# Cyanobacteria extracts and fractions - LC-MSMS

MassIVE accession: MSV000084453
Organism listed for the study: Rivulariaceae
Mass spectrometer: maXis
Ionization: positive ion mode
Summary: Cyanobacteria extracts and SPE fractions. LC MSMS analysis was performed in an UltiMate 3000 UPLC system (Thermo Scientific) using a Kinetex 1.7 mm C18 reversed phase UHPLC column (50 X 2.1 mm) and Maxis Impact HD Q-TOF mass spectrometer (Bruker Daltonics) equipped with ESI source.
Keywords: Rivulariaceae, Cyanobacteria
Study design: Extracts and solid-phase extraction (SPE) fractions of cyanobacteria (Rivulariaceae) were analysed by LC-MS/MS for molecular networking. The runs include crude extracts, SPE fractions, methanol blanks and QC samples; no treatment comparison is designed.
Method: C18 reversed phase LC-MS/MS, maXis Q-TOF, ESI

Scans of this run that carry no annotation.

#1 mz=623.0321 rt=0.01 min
| n | m/z | rel_int |
| --- | --- | --- |
| 1 | 331.943 | 12 |
| 2 | 393.964 | 19 |
| 3 | 413.970 | 15 |
| 4 | 415.966 | 13 |
| 5 | 455.983 | 21 |
| 6 | 475.990 | 21 |
| 7 | 477.985 | 34 |
| 8 | 540.004 | 91 |
| 9 | 558.015 | 29 |
| 10 | 623.032 | 100 |

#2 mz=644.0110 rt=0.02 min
| n | m/z | rel_int |
| --- | --- | --- |
| 1 | 582.017 | 6 |
| 2 | 602.020 | 14 |
| 3 | 603.036 | 4 |
| 4 | 622.027 | 4 |
| 5 | 644.011 | 100 |

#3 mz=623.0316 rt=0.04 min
| n | m/z | rel_int |
| --- | --- | --- |
| 1 | 393.963 | 18 |
| 2 | 413.971 | 11 |
| 3 | 415.967 | 12 |
| 4 | 455.983 | 15 |
| 5 | 475.989 | 17 |
| 6 | 477.985 | 31 |
| 7 | 540.004 | 82 |
| 8 | 541.007 | 10 |
| 9 | 558.015 | 27 |
| 10 | 623.032 | 100 |

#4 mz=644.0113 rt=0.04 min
| n | m/z | rel_int |
| --- | --- | --- |
| 1 | 322.137 | 4 |
| 2 | 464.856 | 4 |
| 3 | 552.784 | 4 |
| 4 | 582.011 | 4 |
| 5 | 602.021 | 44 |
| 6 | 603.026 | 6 |
| 7 | 622.029 | 11 |
| 8 | 644.010 | 100 |

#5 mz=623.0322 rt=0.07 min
| n | m/z | rel_int |
| --- | --- | --- |
| 1 | 331.943 | 11 |
| 2 | 393.963 | 21 |
| 3 | 413.970 | 14 |
| 4 | 415.965 | 13 |
| 5 | 455.982 | 17 |
| 6 | 475.989 | 21 |
| 7 | 477.985 | 35 |
| 8 | 540.004 | 86 |
| 9 | 558.015 | 30 |
| 10 | 623.032 | 100 |

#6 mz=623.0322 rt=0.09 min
| n | m/z | rel_int |
| --- | --- | --- |
| 1 | 393.965 | 21 |
| 2 | 413.970 | 12 |
| 3 | 415.966 | 10 |
| 4 | 455.982 | 18 |
| 5 | 475.989 | 19 |
| 6 | 477.986 | 36 |
| 7 | 540.004 | 84 |
| 8 | 541.006 | 11 |
| 9 | 558.015 | 27 |
| 10 | 623.033 | 100 |

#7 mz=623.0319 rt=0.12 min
| n | m/z | rel_int |
| --- | --- | --- |
| 1 | 331.944 | 10 |
| 2 | 393.963 | 18 |
| 3 | 413.970 | 11 |
| 4 | 415.965 | 11 |
| 5 | 455.983 | 15 |
| 6 | 475.988 | 18 |
| 7 | 477.985 | 32 |
| 8 | 540.004 | 84 |
| 9 | 558.016 | 27 |
| 10 | 623.032 | 100 |

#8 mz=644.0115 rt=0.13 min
| n | m/z | rel_int |
| --- | --- | --- |
| 1 | 387.805 | 4 |
| 2 | 424.894 | 5 |
| 3 | 470.840 | 7 |
| 4 | 522.916 | 5 |
| 5 | 542.001 | 4 |
| 6 | 582.010 | 7 |
| 7 | 602.026 | 20 |
| 8 | 603.018 | 7 |
| 9 | 622.043 | 12 |
| 10 | 644.013 | 100 |

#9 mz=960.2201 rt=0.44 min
| n | m/z | rel_int |
| --- | --- | --- |
| 1 | 339.182 | 54 |
| 2 | 340.188 | 12 |
| 3 | 341.201 | 22 |
| 4 | 342.204 | 7 |
| 5 | 357.197 | 6 |
| 6 | 644.012 | 100 |
| 7 | 645.018 | 9 |

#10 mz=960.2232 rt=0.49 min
| n | m/z | rel_int |
| --- | --- | --- |
| 1 | 158.941 | 8 |
| 2 | 339.183 | 59 |
| 3 | 340.187 | 14 |
| 4 | 341.198 | 45 |
| 5 | 342.196 | 6 |
| 6 | 357.194 | 12 |
| 7 | 644.012 | 100 |
| 8 | 645.020 | 17 |
| 9 | 706.367 | 4 |

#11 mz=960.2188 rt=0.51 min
| n | m/z | rel_int |
| --- | --- | --- |
| 1 | 339.184 | 59 |
| 2 | 340.185 | 11 |
| 3 | 341.199 | 29 |
| 4 | 357.193 | 18 |
| 5 | 622.023 | 5 |
| 6 | 644.010 | 100 |
| 7 | 645.011 | 13 |

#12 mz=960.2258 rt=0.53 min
| n | m/z | rel_int |
| --- | --- | --- |
| 1 | 339.184 | 60 |
| 2 | 340.185 | 19 |
| 3 | 341.199 | 46 |
| 4 | 343.206 | 4 |
| 5 | 357.197 | 6 |
| 6 | 644.011 | 100 |
| 7 | 645.015 | 19 |

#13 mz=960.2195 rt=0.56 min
| n | m/z | rel_int |
| --- | --- | --- |
| 1 | 339.183 | 65 |
| 2 | 340.187 | 26 |
| 3 | 341.197 | 31 |
| 4 | 342.201 | 9 |
| 5 | 343.219 | 5 |
| 6 | 357.195 | 19 |
| 7 | 644.009 | 100 |
| 8 | 645.017 | 16 |

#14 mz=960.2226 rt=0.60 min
| n | m/z | rel_int |
| --- | --- | --- |
| 1 | 339.184 | 62 |
| 2 | 340.187 | 17 |
| 3 | 341.199 | 28 |
| 4 | 342.203 | 4 |
| 5 | 343.212 | 5 |
| 6 | 357.191 | 6 |
| 7 | 622.030 | 6 |
| 8 | 644.009 | 100 |
| 9 | 645.015 | 8 |
| 10 | 646.017 | 6 |

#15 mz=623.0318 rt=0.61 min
| n | m/z | rel_int |
| --- | --- | --- |
| 1 | 393.963 | 17 |
| 2 | 413.970 | 11 |
| 3 | 415.966 | 9 |
| 4 | 455.982 | 18 |
| 5 | 475.989 | 20 |
| 6 | 477.985 | 30 |
| 7 | 540.004 | 81 |
| 8 | 541.008 | 10 |
| 9 | 558.016 | 26 |
| 10 | 623.032 | 100 |

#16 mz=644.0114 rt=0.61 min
| n | m/z | rel_int |
| --- | --- | --- |
| 1 | 317.981 | 4 |
| 2 | 341.200 | 4 |
| 3 | 508.837 | 4 |
| 4 | 517.998 | 4 |
| 5 | 518.024 | 5 |
| 6 | 532.029 | 5 |
| 7 | 602.020 | 22 |
| 8 | 603.022 | 5 |
| 9 | 644.010 | 100 |

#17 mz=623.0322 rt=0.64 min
| n | m/z | rel_int |
| --- | --- | --- |
| 1 | 393.964 | 16 |
| 2 | 413.969 | 11 |
| 3 | 415.965 | 10 |
| 4 | 455.983 | 16 |
| 5 | 475.989 | 17 |
| 6 | 477.985 | 32 |
| 7 | 540.003 | 81 |
| 8 | 541.007 | 9 |
| 9 | 558.016 | 25 |
| 10 | 623.032 | 100 |

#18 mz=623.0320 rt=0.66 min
| n | m/z | rel_int |
| --- | --- | --- |
| 1 | 331.944 | 9 |
| 2 | 393.963 | 19 |
| 3 | 413.970 | 11 |
| 4 | 415.966 | 11 |
| 5 | 455.983 | 14 |
| 6 | 475.988 | 20 |
| 7 | 477.986 | 32 |
| 8 | 540.004 | 81 |
| 9 | 558.015 | 25 |
| 10 | 623.032 | 100 |

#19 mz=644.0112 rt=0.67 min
| n | m/z | rel_int |
| --- | --- | --- |
| 1 | 336.877 | 5 |
| 2 | 460.869 | 5 |
| 3 | 482.346 | 4 |
| 4 | 499.956 | 4 |
| 5 | 506.820 | 4 |
| 6 | 540.010 | 4 |
| 7 | 602.023 | 25 |
| 8 | 622.027 | 6 |
| 9 | 644.011 | 100 |

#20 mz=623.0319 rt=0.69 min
| n | m/z | rel_int |
| --- | --- | --- |
| 1 | 331.944 | 11 |
| 2 | 393.962 | 19 |
| 3 | 413.970 | 13 |
| 4 | 415.966 | 10 |
| 5 | 455.983 | 15 |
| 6 | 475.990 | 17 |
| 7 | 477.986 | 29 |
| 8 | 540.003 | 81 |
| 9 | 558.014 | 27 |
| 10 | 623.032 | 100 |

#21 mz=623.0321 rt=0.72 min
| n | m/z | rel_int |
| --- | --- | --- |
| 1 | 331.944 | 10 |
| 2 | 393.963 | 19 |
| 3 | 413.970 | 11 |
| 4 | 415.967 | 10 |
| 5 | 455.983 | 17 |
| 6 | 475.989 | 18 |
| 7 | 477.985 | 32 |
| 8 | 540.004 | 85 |
| 9 | 558.015 | 29 |
| 10 | 623.032 | 100 |

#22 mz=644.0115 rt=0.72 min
| n | m/z | rel_int |
| --- | --- | --- |
| 1 | 396.869 | 5 |
| 2 | 602.021 | 29 |
| 3 | 622.025 | 13 |
| 4 | 644.009 | 100 |

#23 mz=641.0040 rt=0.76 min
| n | m/z | rel_int |
| --- | --- | --- |
| 1 | 504.854 | 14 |
| 2 | 602.025 | 100 |
| 3 | 603.028 | 24 |
| 4 | 622.024 | 24 |
| 5 | 640.998 | 13 |

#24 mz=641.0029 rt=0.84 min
| n | m/z | rel_int |
| --- | --- | --- |
| 1 | 325.189 | 16 |
| 2 | 485.320 | 20 |
| 3 | 496.192 | 17 |
| 4 | 530.470 | 15 |
| 5 | 582.023 | 18 |
| 6 | 602.019 | 100 |
| 7 | 603.031 | 16 |
| 8 | 622.028 | 30 |

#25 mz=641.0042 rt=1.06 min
| n | m/z | rel_int |
| --- | --- | --- |
| 1 | 522.997 | 18 |
| 2 | 602.026 | 100 |
| 3 | 603.020 | 36 |
| 4 | 622.033 | 51 |
| 5 | 625.213 | 15 |
| 6 | 641.001 | 15 |

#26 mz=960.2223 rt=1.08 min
| n | m/z | rel_int |
| --- | --- | --- |
| 1 | 98.864 | 6 |
| 2 | 339.183 | 67 |
| 3 | 340.181 | 14 |
| 4 | 341.198 | 38 |
| 5 | 342.201 | 10 |
| 6 | 357.193 | 12 |
| 7 | 644.013 | 100 |
| 8 | 645.013 | 23 |

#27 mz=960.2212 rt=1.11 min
| n | m/z | rel_int |
| --- | --- | --- |
| 1 | 158.947 | 4 |
| 2 | 339.184 | 74 |
| 3 | 340.188 | 11 |
| 4 | 341.198 | 42 |
| 5 | 342.201 | 7 |
| 6 | 343.207 | 5 |
| 7 | 357.198 | 13 |
| 8 | 644.013 | 100 |
| 9 | 645.012 | 17 |

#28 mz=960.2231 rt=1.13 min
| n | m/z | rel_int |
| --- | --- | --- |
| 1 | 158.944 | 5 |
| 2 | 339.183 | 49 |
| 3 | 340.188 | 17 |
| 4 | 341.198 | 30 |
| 5 | 342.200 | 8 |
| 6 | 357.193 | 17 |
| 7 | 358.201 | 6 |
| 8 | 644.011 | 100 |
| 9 | 645.013 | 16 |

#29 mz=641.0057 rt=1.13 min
| n | m/z | rel_int |
| --- | --- | --- |
| 1 | 468.571 | 12 |
| 2 | 539.997 | 12 |
| 3 | 602.022 | 100 |
| 4 | 622.029 | 17 |

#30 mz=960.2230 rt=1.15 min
| n | m/z | rel_int |
| --- | --- | --- |
| 1 | 226.935 | 5 |
| 2 | 339.183 | 54 |
| 3 | 340.185 | 15 |
| 4 | 341.198 | 35 |
| 5 | 343.214 | 10 |
| 6 | 357.199 | 9 |
| 7 | 644.011 | 100 |
| 8 | 645.009 | 19 |

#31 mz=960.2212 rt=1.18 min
| n | m/z | rel_int |
| --- | --- | --- |
| 1 | 226.933 | 4 |
| 2 | 339.182 | 57 |
| 3 | 340.188 | 15 |
| 4 | 341.196 | 25 |
| 5 | 342.199 | 5 |
| 6 | 343.214 | 9 |
| 7 | 357.195 | 17 |
| 8 | 622.039 | 5 |
| 9 | 644.012 | 100 |
| 10 | 645.010 | 20 |

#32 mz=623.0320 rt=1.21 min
| n | m/z | rel_int |
| --- | --- | --- |
| 1 | 393.963 | 17 |
| 2 | 413.971 | 13 |
| 3 | 415.966 | 11 |
| 4 | 455.983 | 15 |
| 5 | 475.990 | 19 |
| 6 | 477.985 | 32 |
| 7 | 540.003 | 84 |
| 8 | 541.005 | 10 |
| 9 | 558.014 | 27 |
| 10 | 623.031 | 100 |

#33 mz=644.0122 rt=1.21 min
| n | m/z | rel_int |
| --- | --- | --- |
| 1 | 503.819 | 4 |
| 2 | 582.011 | 5 |
| 3 | 602.017 | 18 |
| 4 | 603.022 | 3 |
| 5 | 622.026 | 4 |
| 6 | 644.011 | 100 |

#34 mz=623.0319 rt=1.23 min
| n | m/z | rel_int |
| --- | --- | --- |
| 1 | 331.944 | 10 |
| 2 | 393.963 | 19 |
| 3 | 413.971 | 13 |
| 4 | 415.968 | 13 |
| 5 | 455.983 | 16 |
| 6 | 475.989 | 21 |
| 7 | 477.985 | 34 |
| 8 | 540.004 | 91 |
| 9 | 558.015 | 30 |
| 10 | 623.032 | 100 |

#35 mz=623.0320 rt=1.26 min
| n | m/z | rel_int |
| --- | --- | --- |
| 1 | 331.944 | 9 |
| 2 | 393.964 | 18 |
| 3 | 413.970 | 14 |
| 4 | 415.966 | 10 |
| 5 | 455.982 | 17 |
| 6 | 475.988 | 19 |
| 7 | 477.985 | 34 |
| 8 | 540.003 | 89 |
| 9 | 558.015 | 31 |
| 10 | 623.032 | 100 |

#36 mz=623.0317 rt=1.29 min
| n | m/z | rel_int |
| --- | --- | --- |
| 1 | 393.963 | 19 |
| 2 | 413.970 | 12 |
| 3 | 415.966 | 11 |
| 4 | 455.983 | 17 |
| 5 | 475.989 | 19 |
| 6 | 477.985 | 33 |
| 7 | 540.004 | 90 |
| 8 | 541.007 | 10 |
| 9 | 558.016 | 28 |
| 10 | 623.032 | 100 |

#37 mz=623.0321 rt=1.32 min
| n | m/z | rel_int |
| --- | --- | --- |
| 1 | 393.964 | 17 |
| 2 | 413.970 | 11 |
| 3 | 415.966 | 9 |
| 4 | 455.983 | 15 |
| 5 | 475.989 | 17 |
| 6 | 477.986 | 29 |
| 7 | 540.004 | 79 |
| 8 | 541.006 | 9 |
| 9 | 558.015 | 24 |
| 10 | 623.032 | 100 |

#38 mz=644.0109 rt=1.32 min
| n | m/z | rel_int |
| --- | --- | --- |
| 1 | 206.908 | 5 |
| 2 | 459.361 | 5 |
| 3 | 497.270 | 5 |
| 4 | 508.797 | 5 |
| 5 | 538.005 | 5 |
| 6 | 540.002 | 7 |
| 7 | 553.476 | 6 |
| 8 | 602.020 | 47 |
| 9 | 622.029 | 5 |
| 10 | 644.011 | 100 |

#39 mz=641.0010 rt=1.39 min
| n | m/z | rel_int |
| --- | --- | --- |
| 1 | 220.916 | 16 |
| 2 | 323.195 | 17 |
| 3 | 513.786 | 15 |
| 4 | 602.020 | 100 |
| 5 | 603.029 | 25 |
| 6 | 622.027 | 67 |

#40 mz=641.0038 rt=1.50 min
| n | m/z | rel_int |
| --- | --- | --- |
| 1 | 462.807 | 16 |
| 2 | 602.026 | 100 |
| 3 | 603.026 | 25 |
| 4 | 622.033 | 25 |

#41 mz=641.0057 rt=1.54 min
| n | m/z | rel_int |
| --- | --- | --- |
| 1 | 507.258 | 15 |
| 2 | 539.975 | 16 |
| 3 | 602.014 | 100 |
| 4 | 603.024 | 41 |
| 5 | 622.026 | 44 |

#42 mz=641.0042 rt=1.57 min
| n | m/z | rel_int |
| --- | --- | --- |
| 1 | 582.010 | 13 |
| 2 | 602.023 | 100 |
| 3 | 603.029 | 25 |
| 4 | 622.031 | 12 |

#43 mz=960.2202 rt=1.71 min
| n | m/z | rel_int |
| --- | --- | --- |
| 1 | 337.168 | 4 |
| 2 | 339.185 | 49 |
| 3 | 339.280 | 5 |
| 4 | 340.188 | 14 |
| 5 | 341.198 | 25 |
| 6 | 342.205 | 11 |
| 7 | 343.211 | 6 |
| 8 | 357.196 | 14 |
| 9 | 644.008 | 100 |
| 10 | 645.014 | 17 |

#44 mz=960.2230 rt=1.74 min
| n | m/z | rel_int |
| --- | --- | --- |
| 1 | 339.183 | 61 |
| 2 | 340.185 | 12 |
| 3 | 341.198 | 26 |
| 4 | 342.202 | 8 |
| 5 | 357.195 | 11 |
| 6 | 622.019 | 5 |
| 7 | 644.012 | 100 |
| 8 | 645.018 | 17 |

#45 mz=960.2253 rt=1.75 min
| n | m/z | rel_int |
| --- | --- | --- |
| 1 | 339.184 | 53 |
| 2 | 340.185 | 11 |
| 3 | 341.198 | 33 |
| 4 | 342.202 | 10 |
| 5 | 343.214 | 6 |
| 6 | 357.192 | 19 |
| 7 | 644.010 | 100 |
| 8 | 645.010 | 20 |

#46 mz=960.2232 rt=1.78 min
| n | m/z | rel_int |
| --- | --- | --- |
| 1 | 339.183 | 67 |
| 2 | 340.185 | 17 |
| 3 | 341.199 | 31 |
| 4 | 342.201 | 8 |
| 5 | 343.212 | 4 |
| 6 | 357.195 | 15 |
| 7 | 644.012 | 100 |
| 8 | 645.015 | 11 |

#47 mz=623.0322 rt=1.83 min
| n | m/z | rel_int |
| --- | --- | --- |
| 1 | 393.963 | 20 |
| 2 | 413.969 | 13 |
| 3 | 415.966 | 10 |
| 4 | 455.982 | 18 |
| 5 | 475.990 | 19 |
| 6 | 477.985 | 33 |
| 7 | 540.004 | 86 |
| 8 | 541.004 | 10 |
| 9 | 558.015 | 27 |
| 10 | 623.032 | 100 |

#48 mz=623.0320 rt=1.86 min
| n | m/z | rel_int |
| --- | --- | --- |
| 1 | 393.963 | 18 |
| 2 | 413.970 | 11 |
| 3 | 415.965 | 10 |
| 4 | 455.983 | 15 |
| 5 | 475.989 | 18 |
| 6 | 477.984 | 29 |
| 7 | 540.004 | 78 |
| 8 | 541.006 | 11 |
| 9 | 558.015 | 26 |
| 10 | 623.031 | 100 |

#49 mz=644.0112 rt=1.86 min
| n | m/z | rel_int |
| --- | --- | --- |
| 1 | 540.012 | 5 |
| 2 | 541.003 | 6 |
| 3 | 582.009 | 5 |
| 4 | 602.022 | 30 |
| 5 | 603.015 | 5 |
| 6 | 622.028 | 12 |
| 7 | 644.013 | 100 |

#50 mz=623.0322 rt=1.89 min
| n | m/z | rel_int |
| --- | --- | --- |
| 1 | 331.943 | 9 |
| 2 | 393.962 | 19 |
| 3 | 413.970 | 11 |
| 4 | 415.966 | 12 |
| 5 | 455.983 | 17 |
| 6 | 475.989 | 19 |
| 7 | 477.985 | 32 |
| 8 | 540.004 | 82 |
| 9 | 558.016 | 27 |
| 10 | 623.032 | 100 |

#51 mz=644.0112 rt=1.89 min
| n | m/z | rel_int |
| --- | --- | --- |
| 1 | 444.871 | 6 |
| 2 | 518.003 | 5 |
| 3 | 570.793 | 5 |
| 4 | 602.024 | 30 |
| 5 | 622.028 | 7 |
| 6 | 644.010 | 100 |

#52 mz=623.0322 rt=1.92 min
| n | m/z | rel_int |
| --- | --- | --- |
| 1 | 331.944 | 8 |
| 2 | 393.963 | 15 |
| 3 | 413.970 | 10 |
| 4 | 455.982 | 14 |
| 5 | 475.990 | 15 |
| 6 | 477.985 | 27 |
| 7 | 540.004 | 77 |
| 8 | 541.008 | 10 |
| 9 | 558.015 | 24 |
| 10 | 623.032 | 100 |

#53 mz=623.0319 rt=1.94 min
| n | m/z | rel_int |
| --- | --- | --- |
| 1 | 393.962 | 14 |
| 2 | 413.971 | 11 |
| 3 | 415.965 | 11 |
| 4 | 455.982 | 17 |
| 5 | 475.989 | 19 |
| 6 | 477.984 | 33 |
| 7 | 540.004 | 83 |
| 8 | 541.005 | 9 |
| 9 | 558.015 | 28 |
| 10 | 623.032 | 100 |

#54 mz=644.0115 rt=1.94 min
| n | m/z | rel_int |
| --- | --- | --- |
| 1 | 310.924 | 5 |
| 2 | 400.862 | 5 |
| 3 | 460.832 | 6 |
| 4 | 602.019 | 39 |
| 5 | 603.031 | 8 |
| 6 | 622.028 | 8 |
| 7 | 644.012 | 100 |

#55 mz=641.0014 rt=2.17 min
| n | m/z | rel_int |
| --- | --- | --- |
| 1 | 158.938 | 16 |
| 2 | 327.222 | 28 |
| 3 | 491.105 | 15 |
| 4 | 602.020 | 100 |
| 5 | 603.019 | 15 |
| 6 | 622.028 | 34 |
| 7 | 641.000 | 26 |

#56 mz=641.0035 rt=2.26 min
| n | m/z | rel_int |
| --- | --- | --- |
| 1 | 325.202 | 29 |
| 2 | 366.877 | 38 |
| 3 | 540.000 | 35 |
| 4 | 559.851 | 25 |
| 5 | 582.024 | 27 |
| 6 | 602.026 | 100 |
| 7 | 603.021 | 44 |
| 8 | 622.032 | 51 |
| 9 | 623.042 | 50 |

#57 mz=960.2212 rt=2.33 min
| n | m/z | rel_int |
| --- | --- | --- |
| 1 | 339.184 | 62 |
| 2 | 340.182 | 15 |
| 3 | 341.198 | 23 |
| 4 | 342.202 | 11 |
| 5 | 343.214 | 4 |
| 6 | 357.193 | 8 |
| 7 | 644.011 | 100 |
| 8 | 645.015 | 11 |

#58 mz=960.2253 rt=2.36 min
| n | m/z | rel_int |
| --- | --- | --- |
| 1 | 269.116 | 6 |
| 2 | 339.184 | 80 |
| 3 | 340.190 | 14 |
| 4 | 341.198 | 52 |
| 5 | 342.206 | 13 |
| 6 | 343.206 | 8 |
| 7 | 357.191 | 15 |
| 8 | 622.036 | 8 |
| 9 | 644.009 | 100 |
| 10 | 645.014 | 23 |

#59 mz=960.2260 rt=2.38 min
| n | m/z | rel_int |
| --- | --- | --- |
| 1 | 269.122 | 6 |
| 2 | 339.183 | 44 |
| 3 | 340.187 | 6 |
| 4 | 341.197 | 22 |
| 5 | 342.204 | 10 |
| 6 | 357.194 | 10 |
| 7 | 622.033 | 7 |
| 8 | 644.010 | 100 |
| 9 | 645.013 | 12 |
| 10 | 646.024 | 4 |

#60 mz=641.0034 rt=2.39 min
| n | m/z | rel_int |
| --- | --- | --- |
| 1 | 288.909 | 23 |
| 2 | 341.199 | 24 |
| 3 | 429.198 | 25 |
| 4 | 494.966 | 24 |
| 5 | 562.033 | 29 |
| 6 | 602.016 | 100 |
| 7 | 622.030 | 60 |
| 8 | 641.001 | 33 |

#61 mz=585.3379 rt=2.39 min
| n | m/z | rel_int |
| --- | --- | --- |
| 1 | 227.071 | 6 |
| 2 | 269.122 | 100 |
| 3 | 270.126 | 13 |
| 4 | 271.118 | 15 |
| 5 | 339.182 | 6 |
| 6 | 558.015 | 7 |

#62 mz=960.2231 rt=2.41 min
| n | m/z | rel_int |
| --- | --- | --- |
| 1 | 226.932 | 5 |
| 2 | 339.186 | 42 |
| 3 | 340.185 | 18 |
| 4 | 341.196 | 29 |
| 5 | 357.195 | 16 |
| 6 | 622.031 | 10 |
| 7 | 644.011 | 100 |
| 8 | 645.013 | 13 |

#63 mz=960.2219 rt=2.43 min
| n | m/z | rel_int |
| --- | --- | --- |
| 1 | 339.183 | 59 |
| 2 | 340.189 | 21 |
| 3 | 341.199 | 25 |
| 4 | 342.201 | 7 |
| 5 | 343.209 | 7 |
| 6 | 357.196 | 10 |
| 7 | 622.024 | 5 |
| 8 | 644.011 | 100 |
| 9 | 645.012 | 15 |

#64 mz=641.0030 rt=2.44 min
| n | m/z | rel_int |
| --- | --- | --- |
| 1 | 416.961 | 18 |
| 2 | 524.858 | 16 |
| 3 | 602.023 | 100 |
| 4 | 603.023 | 22 |
| 5 | 622.044 | 20 |

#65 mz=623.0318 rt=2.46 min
| n | m/z | rel_int |
| --- | --- | --- |
| 1 | 393.964 | 18 |
| 2 | 413.970 | 12 |
| 3 | 415.966 | 12 |
| 4 | 455.983 | 16 |
| 5 | 475.989 | 20 |
| 6 | 477.985 | 33 |
| 7 | 540.004 | 82 |
| 8 | 541.007 | 10 |
| 9 | 558.015 | 30 |
| 10 | 623.032 | 100 |

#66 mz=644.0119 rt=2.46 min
| n | m/z | rel_int |
| --- | --- | --- |
| 1 | 325.206 | 7 |
| 2 | 376.858 | 5 |
| 3 | 500.519 | 4 |
| 4 | 540.004 | 7 |
| 5 | 602.025 | 29 |
| 6 | 603.026 | 5 |
| 7 | 622.043 | 4 |
| 8 | 644.011 | 100 |

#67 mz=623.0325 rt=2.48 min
| n | m/z | rel_int |
| --- | --- | --- |
| 1 | 393.964 | 17 |
| 2 | 413.971 | 11 |
| 3 | 415.966 | 12 |
| 4 | 455.982 | 16 |
| 5 | 475.989 | 19 |
| 6 | 477.986 | 32 |
| 7 | 540.003 | 81 |
| 8 | 541.006 | 9 |
| 9 | 558.016 | 26 |
| 10 | 623.032 | 100 |

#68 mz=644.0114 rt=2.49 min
| n | m/z | rel_int |
| --- | --- | --- |
| 1 | 214.897 | 5 |
| 2 | 380.925 | 5 |
| 3 | 602.021 | 30 |
| 4 | 622.020 | 8 |
| 5 | 644.010 | 100 |

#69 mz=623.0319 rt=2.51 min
| n | m/z | rel_int |
| --- | --- | --- |
| 1 | 393.963 | 20 |
| 2 | 413.970 | 11 |
| 3 | 415.965 | 13 |
| 4 | 455.983 | 16 |
| 5 | 475.990 | 21 |
| 6 | 477.985 | 32 |
| 7 | 540.004 | 82 |
| 8 | 541.006 | 10 |
| 9 | 558.014 | 28 |
| 10 | 623.032 | 100 |

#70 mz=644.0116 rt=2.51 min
| n | m/z | rel_int |
| --- | --- | --- |
| 1 | 158.942 | 6 |
| 2 | 327.219 | 5 |
| 3 | 328.884 | 4 |
| 4 | 408.352 | 4 |
| 5 | 602.017 | 23 |
| 6 | 603.018 | 6 |
| 7 | 622.019 | 7 |
| 8 | 644.010 | 100 |

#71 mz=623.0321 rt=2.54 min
| n | m/z | rel_int |
| --- | --- | --- |
| 1 | 393.962 | 16 |
| 2 | 413.971 | 10 |
| 3 | 415.967 | 12 |
| 4 | 455.982 | 15 |
| 5 | 475.989 | 19 |
| 6 | 477.985 | 28 |
| 7 | 540.004 | 77 |
| 8 | 541.007 | 9 |
| 9 | 558.015 | 24 |
| 10 | 623.032 | 100 |

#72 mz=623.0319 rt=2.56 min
| n | m/z | rel_int |
| --- | --- | --- |
| 1 | 331.943 | 10 |
| 2 | 393.964 | 21 |
| 3 | 413.970 | 12 |
| 4 | 415.966 | 11 |
| 5 | 455.981 | 18 |
| 6 | 475.989 | 20 |
| 7 | 477.985 | 31 |
| 8 | 540.004 | 89 |
| 9 | 558.014 | 28 |
| 10 | 623.032 | 100 |

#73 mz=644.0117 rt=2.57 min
| n | m/z | rel_int |
| --- | --- | --- |
| 1 | 423.948 | 5 |
| 2 | 448.835 | 5 |
| 3 | 538.000 | 8 |
| 4 | 602.018 | 15 |
| 5 | 603.030 | 7 |
| 6 | 617.959 | 5 |
| 7 | 622.015 | 5 |
| 8 | 644.012 | 100 |

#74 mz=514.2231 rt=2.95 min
| n | m/z | rel_int |
| --- | --- | --- |
| 1 | 150.069 | 48 |
| 2 | 308.117 | 28 |
| 3 | 353.139 | 6 |
| 4 | 367.138 | 8 |
| 5 | 455.680 | 11 |
| 6 | 456.185 | 8 |
| 7 | 492.211 | 8 |
| 8 | 505.219 | 17 |
| 9 | 505.724 | 8 |
| 10 | 514.224 | 100 |

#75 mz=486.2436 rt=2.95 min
| n | m/z | rel_int |
| --- | --- | --- |
| 1 | 140.083 | 68 |
| 2 | 150.068 | 100 |
| 3 | 168.081 | 65 |
| 4 | 170.076 | 45 |
| 5 | 215.101 | 20 |
| 6 | 224.088 | 14 |
| 7 | 268.117 | 25 |
| 8 | 269.136 | 16 |
| 9 | 295.153 | 16 |
| 10 | 417.208 | 17 |

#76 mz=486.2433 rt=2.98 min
| n | m/z | rel_int |
| --- | --- | --- |
| 1 | 140.083 | 90 |
| 2 | 150.069 | 100 |
| 3 | 168.081 | 71 |
| 4 | 170.076 | 52 |
| 5 | 215.100 | 20 |
| 6 | 268.116 | 32 |
| 7 | 269.134 | 17 |
| 8 | 295.153 | 19 |
| 9 | 374.696 | 21 |
| 10 | 417.207 | 28 |

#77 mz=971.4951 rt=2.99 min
| n | m/z | rel_int |
| --- | --- | --- |
| 1 | 150.069 | 32 |
| 2 | 168.081 | 23 |
| 3 | 215.100 | 27 |
| 4 | 243.097 | 65 |
| 5 | 417.208 | 18 |
| 6 | 420.186 | 100 |
| 7 | 421.189 | 31 |
| 8 | 435.219 | 28 |
| 9 | 968.461 | 18 |
| 10 | 971.495 | 23 |

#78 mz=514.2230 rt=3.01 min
| n | m/z | rel_int |
| --- | --- | --- |
| 1 | 140.083 | 9 |
| 2 | 150.069 | 69 |
| 3 | 308.116 | 35 |
| 4 | 353.140 | 11 |
| 5 | 376.143 | 9 |
| 6 | 455.681 | 11 |
| 7 | 492.208 | 9 |
| 8 | 505.218 | 23 |
| 9 | 505.719 | 11 |
| 10 | 514.223 | 100 |

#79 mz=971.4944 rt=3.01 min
| n | m/z | rel_int |
| --- | --- | --- |
| 1 | 150.069 | 30 |
| 2 | 168.081 | 21 |
| 3 | 215.100 | 25 |
| 4 | 243.098 | 48 |
| 5 | 269.136 | 14 |
| 6 | 417.206 | 17 |
| 7 | 420.187 | 100 |
| 8 | 421.188 | 30 |
| 9 | 435.217 | 25 |
| 10 | 971.493 | 19 |

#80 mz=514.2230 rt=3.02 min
| n | m/z | rel_int |
| --- | --- | --- |
| 1 | 150.069 | 65 |
| 2 | 168.081 | 12 |
| 3 | 280.103 | 10 |
| 4 | 308.117 | 42 |
| 5 | 353.139 | 15 |
| 6 | 376.144 | 9 |
| 7 | 492.210 | 12 |
| 8 | 505.221 | 22 |
| 9 | 505.718 | 10 |
| 10 | 514.223 | 100 |

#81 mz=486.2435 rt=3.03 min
| n | m/z | rel_int |
| --- | --- | --- |
| 1 | 140.084 | 74 |
| 2 | 150.069 | 100 |
| 3 | 168.081 | 66 |
| 4 | 170.076 | 42 |
| 5 | 215.100 | 20 |
| 6 | 268.113 | 24 |
| 7 | 269.135 | 17 |
| 8 | 295.153 | 16 |
| 9 | 298.144 | 16 |
| 10 | 375.197 | 20 |

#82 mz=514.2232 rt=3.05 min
| n | m/z | rel_int |
| --- | --- | --- |
| 1 | 150.069 | 73 |
| 2 | 308.115 | 29 |
| 3 | 353.141 | 11 |
| 4 | 367.138 | 10 |
| 5 | 376.145 | 12 |
| 6 | 455.680 | 12 |
| 7 | 492.203 | 11 |
| 8 | 505.216 | 17 |
| 9 | 505.718 | 10 |
| 10 | 514.225 | 100 |

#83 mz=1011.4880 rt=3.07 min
| n | m/z | rel_int |
| --- | --- | --- |
| 1 | 226.931 | 3 |
| 2 | 644.010 | 5 |
| 3 | 967.475 | 3 |
| 4 | 993.482 | 2 |
| 5 | 1011.488 | 100 |

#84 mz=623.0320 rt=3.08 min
| n | m/z | rel_int |
| --- | --- | --- |
| 1 | 331.944 | 10 |
| 2 | 393.963 | 17 |
| 3 | 413.970 | 12 |
| 4 | 415.966 | 11 |
| 5 | 455.982 | 15 |
| 6 | 475.989 | 18 |
| 7 | 477.985 | 31 |
| 8 | 540.004 | 83 |
| 9 | 558.015 | 25 |
| 10 | 623.032 | 100 |

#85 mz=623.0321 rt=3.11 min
| n | m/z | rel_int |
| --- | --- | --- |
| 1 | 331.944 | 9 |
| 2 | 393.964 | 19 |
| 3 | 413.970 | 13 |
| 4 | 415.966 | 13 |
| 5 | 455.982 | 15 |
| 6 | 475.990 | 19 |
| 7 | 477.985 | 30 |
| 8 | 540.003 | 80 |
| 9 | 558.016 | 27 |
| 10 | 623.032 | 100 |

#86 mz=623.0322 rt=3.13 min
| n | m/z | rel_int |
| --- | --- | --- |
| 1 | 393.963 | 19 |
| 2 | 413.970 | 12 |
| 3 | 415.966 | 13 |
| 4 | 455.983 | 19 |
| 5 | 475.990 | 20 |
| 6 | 477.985 | 31 |
| 7 | 540.004 | 84 |
| 8 | 541.007 | 11 |
| 9 | 558.015 | 28 |
| 10 | 623.031 | 100 |

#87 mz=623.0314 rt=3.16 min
| n | m/z | rel_int |
| --- | --- | --- |
| 1 | 393.963 | 20 |
| 2 | 413.970 | 12 |
| 3 | 415.965 | 11 |
| 4 | 455.982 | 18 |
| 5 | 475.989 | 18 |
| 6 | 477.985 | 33 |
| 7 | 540.004 | 85 |
| 8 | 541.008 | 10 |
| 9 | 558.016 | 30 |
| 10 | 623.031 | 100 |

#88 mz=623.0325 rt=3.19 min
| n | m/z | rel_int |
| --- | --- | --- |
| 1 | 331.944 | 10 |
| 2 | 393.964 | 20 |
| 3 | 413.969 | 13 |
| 4 | 415.965 | 10 |
| 5 | 455.983 | 18 |
| 6 | 475.990 | 21 |
| 7 | 477.984 | 34 |
| 8 | 540.004 | 94 |
| 9 | 558.015 | 28 |
| 10 | 623.032 | 100 |

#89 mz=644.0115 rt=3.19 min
| n | m/z | rel_int |
| --- | --- | --- |
| 1 | 336.860 | 5 |
| 2 | 442.886 | 5 |
| 3 | 518.005 | 6 |
| 4 | 588.840 | 5 |
| 5 | 602.019 | 22 |
| 6 | 603.027 | 6 |
| 7 | 622.025 | 11 |
| 8 | 644.010 | 100 |

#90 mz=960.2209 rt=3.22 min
| n | m/z | rel_int |
| --- | --- | --- |
| 1 | 158.940 | 7 |
| 2 | 339.184 | 77 |
| 3 | 340.188 | 11 |
| 4 | 341.203 | 25 |
| 5 | 342.198 | 8 |
| 6 | 343.221 | 7 |
| 7 | 357.196 | 10 |
| 8 | 358.206 | 5 |
| 9 | 644.010 | 100 |
| 10 | 645.015 | 26 |

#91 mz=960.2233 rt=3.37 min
| n | m/z | rel_int |
| --- | --- | --- |
| 1 | 226.944 | 6 |
| 2 | 339.187 | 50 |
| 3 | 340.183 | 21 |
| 4 | 341.199 | 31 |
| 5 | 343.214 | 5 |
| 6 | 357.191 | 7 |
| 7 | 644.009 | 100 |
| 8 | 645.019 | 6 |

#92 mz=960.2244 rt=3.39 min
| n | m/z | rel_int |
| --- | --- | --- |
| 1 | 339.184 | 39 |
| 2 | 340.189 | 21 |
| 3 | 341.198 | 15 |
| 4 | 343.216 | 11 |
| 5 | 344.221 | 6 |
| 6 | 357.195 | 6 |
| 7 | 622.023 | 7 |
| 8 | 644.011 | 100 |
| 9 | 645.015 | 15 |
| 10 | 878.674 | 5 |

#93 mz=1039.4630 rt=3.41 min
| n | m/z | rel_int |
| --- | --- | --- |
| 1 | 142.061 | 19 |
| 2 | 181.114 | 18 |
| 3 | 209.110 | 42 |
| 4 | 308.150 | 72 |
| 5 | 326.160 | 100 |
| 6 | 439.249 | 88 |
| 7 | 440.254 | 30 |
| 8 | 464.113 | 85 |
| 9 | 466.113 | 75 |
| 10 | 1021.463 | 23 |

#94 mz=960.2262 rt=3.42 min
| n | m/z | rel_int |
| --- | --- | --- |
| 1 | 339.182 | 61 |
| 2 | 340.186 | 28 |
| 3 | 341.199 | 36 |
| 4 | 343.207 | 5 |
| 5 | 357.192 | 27 |
| 6 | 644.010 | 100 |
| 7 | 645.010 | 25 |

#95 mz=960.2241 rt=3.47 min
| n | m/z | rel_int |
| --- | --- | --- |
| 1 | 339.183 | 56 |
| 2 | 340.184 | 7 |
| 3 | 341.199 | 29 |
| 4 | 343.220 | 4 |
| 5 | 357.193 | 9 |
| 6 | 622.031 | 5 |
| 7 | 644.009 | 100 |
| 8 | 645.020 | 17 |

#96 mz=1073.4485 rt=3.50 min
| n | m/z | rel_int |
| --- | --- | --- |
| 1 | 215.100 | 28 |
| 2 | 243.099 | 60 |
| 3 | 308.150 | 85 |
| 4 | 326.160 | 100 |
| 5 | 439.250 | 97 |
| 6 | 440.252 | 38 |
| 7 | 498.099 | 70 |
| 8 | 500.098 | 70 |
| 9 | 914.353 | 22 |
| 10 | 1055.437 | 23 |

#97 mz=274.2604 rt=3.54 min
| n | m/z | rel_int |
| --- | --- | --- |
| 1 | 70.033 | 4 |
| 2 | 84.929 | 4 |
| 3 | 88.046 | 4 |
| 4 | 102.063 | 4 |
| 5 | 106.058 | 11 |
| 6 | 158.908 | 5 |
| 7 | 214.902 | 3 |
| 8 | 230.232 | 6 |
| 9 | 256.248 | 20 |
| 10 | 274.260 | 100 |

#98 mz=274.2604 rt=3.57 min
| n | m/z | rel_int |
| --- | --- | --- |
| 1 | 84.929 | 4 |
| 2 | 88.047 | 9 |
| 3 | 102.064 | 4 |
| 4 | 106.058 | 11 |
| 5 | 176.918 | 3 |
| 6 | 214.901 | 3 |
| 7 | 230.229 | 4 |
| 8 | 256.249 | 19 |
| 9 | 257.256 | 4 |
| 10 | 274.260 | 100 |

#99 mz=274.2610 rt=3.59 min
| n | m/z | rel_int |
| --- | --- | --- |
| 1 | 84.930 | 5 |
| 2 | 88.046 | 7 |
| 3 | 91.025 | 4 |
| 4 | 99.959 | 4 |
| 5 | 102.063 | 2 |
| 6 | 106.059 | 8 |
| 7 | 158.083 | 2 |
| 8 | 194.923 | 2 |
| 9 | 256.248 | 17 |
| 10 | 274.261 | 100 |

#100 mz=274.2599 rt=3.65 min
| n | m/z | rel_int |
| --- | --- | --- |
| 1 | 70.031 | 5 |
| 2 | 84.930 | 4 |
| 3 | 88.047 | 11 |
| 4 | 99.958 | 6 |
| 5 | 102.063 | 7 |
| 6 | 106.059 | 15 |
| 7 | 230.231 | 4 |
| 8 | 256.248 | 17 |
| 9 | 257.251 | 3 |
| 10 | 274.261 | 100 |
